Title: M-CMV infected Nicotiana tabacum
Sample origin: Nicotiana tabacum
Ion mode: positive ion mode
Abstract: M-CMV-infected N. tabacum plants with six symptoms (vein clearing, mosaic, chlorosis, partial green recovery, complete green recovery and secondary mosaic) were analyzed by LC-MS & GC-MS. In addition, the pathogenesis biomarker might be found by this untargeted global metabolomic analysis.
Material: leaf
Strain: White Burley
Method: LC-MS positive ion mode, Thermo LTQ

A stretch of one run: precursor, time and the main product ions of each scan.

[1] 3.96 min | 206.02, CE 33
188.91 100%; 187.15 3%; 171.14 2%

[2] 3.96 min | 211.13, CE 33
148.96 100%; 193.16 62%; 177.89 26%; 192.23 23%; 124.06 11%; 194.06 10%; 175.07 8%; 178.96 7%; 195.75 6%; 211.24 5%

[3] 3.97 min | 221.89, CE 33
203.13 100%; 175.02 54%; 204.08 45%; 193.15 29%; 205.00 24%; 194.24 17%; 189.03 17%; 160.99 16%; 175.98 15%; 178.12 15%

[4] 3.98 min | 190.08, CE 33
172.94 100%; 155.17 5%

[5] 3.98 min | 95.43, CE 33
66.99 100%

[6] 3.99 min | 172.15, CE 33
154.13 100%; 108.96 7%; 155.05 5%; 136.92 3%

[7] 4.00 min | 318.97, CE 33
226.24 100%; 300.26 80%; 301.11 69%; 286.40 16%; 276.29 15%; 287.26 14%; 272.22 13%; 245.17 12%; 289.41 11%; 288.33 11%

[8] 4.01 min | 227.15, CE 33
195.07 100%; 209.08 66%; 196.22 3%; 210.17 3%

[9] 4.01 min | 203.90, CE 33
186.04 100%; 185.00 26%; 187.00 22%; 169.07 14%; 167.91 6%; 174.18 6%; 157.16 3%; 176.09 3%; 158.12 3%; 161.08 2%

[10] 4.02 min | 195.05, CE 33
162.98 100%; 177.13 3%

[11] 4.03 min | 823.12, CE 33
659.33 100%; 538.31 82%; 698.29 50%; 660.36 46%; 627.27 44%; 805.40 43%; 789.41 33%; 699.70 32%; 804.53 29%; 536.35 25%

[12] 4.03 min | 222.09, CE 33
203.12 100%; 177.12 79%; 204.16 78%; 205.17 56%; 175.02 52%; 191.10 42%; 207.14 24%; 164.95 23%; 178.04 23%; 176.16 23%

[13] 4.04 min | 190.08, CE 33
172.84 100%; 155.04 5%

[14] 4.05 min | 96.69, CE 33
96.96 100%; 69.05 1%

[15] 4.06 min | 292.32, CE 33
135.98 100%; 274.17 8%; 136.91 7%; 174.07 4%; 248.25 3%

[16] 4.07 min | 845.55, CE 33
813.44 100%; 814.44 36%; 722.55 17%; 690.48 16%; 691.49 7%; 723.54 5%; 827.69 4%; 826.89 3%; 650.56 3%; 542.46 3%

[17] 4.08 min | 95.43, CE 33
95.87 100%; 94.83 70%

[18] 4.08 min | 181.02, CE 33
133.95 100%; 132.94 63%; 163.01 62%; 135.02 17%; 162.02 5%; 132.09 5%; 148.96 3%; 160.94 3%

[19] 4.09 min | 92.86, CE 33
92.92 100%; 60.98 1%

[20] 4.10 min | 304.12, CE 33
286.77 100%; 199.13 15%; 285.21 11%; 285.85 2%; 267.11 2%

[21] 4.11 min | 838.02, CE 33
804.76 100%; 676.52 90%; 820.60 81%; 714.37 79%; 819.54 72%; 818.64 70%; 805.77 57%; 514.68 43%; 675.32 31%; 674.66 28%

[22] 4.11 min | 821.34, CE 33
659.26 100%; 627.50 38%; 641.39 30%; 803.50 25%; 303.30 6%; 789.47 6%; 583.53 5%; 626.90 5%; 285.24 3%; 802.83 2%

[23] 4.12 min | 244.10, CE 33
227.00 100%

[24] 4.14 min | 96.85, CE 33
96.89 100%; 68.99 1%

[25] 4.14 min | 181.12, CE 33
133.94 100%; 133.03 58%; 163.09 53%; 134.98 26%; 162.45 12%; 149.08 4%; 132.09 3%; 161.04 3%; 164.10 3%

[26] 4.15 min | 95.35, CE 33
95.84 100%; 94.92 86%; 93.90 50%

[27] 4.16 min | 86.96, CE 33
86.91 100%; 85.94 75%

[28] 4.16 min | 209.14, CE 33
191.12 100%; 108.95 30%; 134.91 14%; 153.06 11%; 173.02 7%; 123.01 5%; 152.41 3%

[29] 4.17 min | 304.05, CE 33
287.06 100%; 286.28 40%; 199.10 24%; 285.12 17%; 267.42 3%; 257.26 3%; 247.03 3%; 216.07 3%; 271.04 3%; 220.23 2%

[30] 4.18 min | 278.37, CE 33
233.08 100%; 116.98 19%; 234.12 19%; 104.92 15%; 90.96 14%; 155.12 11%; 191.15 11%; 205.05 2%; 179.17 2%

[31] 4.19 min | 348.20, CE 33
331.04 100%; 313.09 12%; 209.12 8%; 227.00 3%

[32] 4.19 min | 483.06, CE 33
291.14 100%; 273.22 8%; 259.16 7%; 241.14 5%; 162.96 4%; 215.16 4%

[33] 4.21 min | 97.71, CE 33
97.89 100%; 68.92 2%

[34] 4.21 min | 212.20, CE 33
195.09 100%

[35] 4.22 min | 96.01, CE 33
95.84 100%; 66.95 1%; 68.90 1%; 74.05 1%

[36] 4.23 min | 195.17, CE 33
134.04 100%; 135.02 23%; 133.03 3%

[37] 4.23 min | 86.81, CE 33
86.86 100%; 68.96 1%

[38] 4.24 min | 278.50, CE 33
204.81 100%; 148.96 96%; 233.19 90%; 234.22 17%; 116.83 15%; 90.89 12%; 104.92 12%; 191.13 11%; 155.09 9%; 204.13 8%

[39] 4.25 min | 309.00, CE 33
291.18 100%; 233.19 36%; 273.28 29%; 290.34 15%; 280.84 9%; 264.33 7%; 137.20 5%; 234.89 4%; 225.24 4%; 217.06 4%

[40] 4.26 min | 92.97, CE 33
92.95 100%; 90.62 1%; 60.89 1%; 72.03 1%

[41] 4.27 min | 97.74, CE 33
97.89 100%; 68.91 3%; 94.94 1%

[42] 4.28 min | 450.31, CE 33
433.38 100%

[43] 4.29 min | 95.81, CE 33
95.88 100%; 94.89 58%

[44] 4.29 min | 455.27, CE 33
327.26 100%; 446.57 38%; 437.29 35%; 436.41 35%; 411.40 34%; 293.41 21%; 367.16 18%; 275.21 16%; 439.22 12%; 328.28 11%

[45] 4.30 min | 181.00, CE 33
133.98 100%; 133.01 76%; 163.04 34%; 135.03 22%; 132.20 7%; 162.20 7%; 148.89 4%; 160.98 3%

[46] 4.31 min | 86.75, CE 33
86.86 100%; 68.94 1%

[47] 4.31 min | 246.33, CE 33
228.26 100%; 229.41 16%; 105.87 16%; 87.94 15%; 102.04 13%; 202.29 5%

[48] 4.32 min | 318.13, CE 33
283.17 100%; 265.11 78%; 247.18 60%; 185.03 60%; 299.25 29%; 300.11 27%; 282.37 16%; 144.94 16%; 289.26 14%; 301.21 11%

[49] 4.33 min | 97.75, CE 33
97.88 100%; 68.94 2%; 54.90 1%; 79.05 1%

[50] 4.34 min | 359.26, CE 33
313.29 100%; 317.34 27%; 312.49 16%; 314.30 10%; 316.35 5%; 318.30 3%; 327.12 2%

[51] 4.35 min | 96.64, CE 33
95.85 100%; 96.90 81%

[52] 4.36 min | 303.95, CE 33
286.76 100%; 199.07 19%; 134.98 17%; 285.20 11%; 133.91 5%; 269.19 3%; 272.10 3%; 247.07 3%; 267.37 3%; 136.03 2%

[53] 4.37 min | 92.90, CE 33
92.88 100%; 60.86 4%

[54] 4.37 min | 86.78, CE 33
86.90 100%; 85.91 87%

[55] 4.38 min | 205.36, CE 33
187.10 100%; 186.21 43%; 170.00 32%; 188.08 8%; 168.96 7%; 149.02 6%; 174.00 4%; 172.94 2%; 158.93 2%

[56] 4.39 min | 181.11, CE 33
134.03 100%; 134.99 82%; 162.99 74%; 133.00 64%; 145.04 12%; 106.95 11%; 138.96 8%; 95.03 8%; 122.99 7%; 162.13 7%

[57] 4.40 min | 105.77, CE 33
106.00 100%; 87.93 7%; 86.72 3%; 72.92 2%; 59.90 2%; 88.87 2%

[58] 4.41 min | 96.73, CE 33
96.87 100%; 68.89 1%; 55.00 1%

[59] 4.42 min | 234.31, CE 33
216.13 100%; 217.13 7%

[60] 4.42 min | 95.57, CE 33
95.95 100%; 94.92 67%
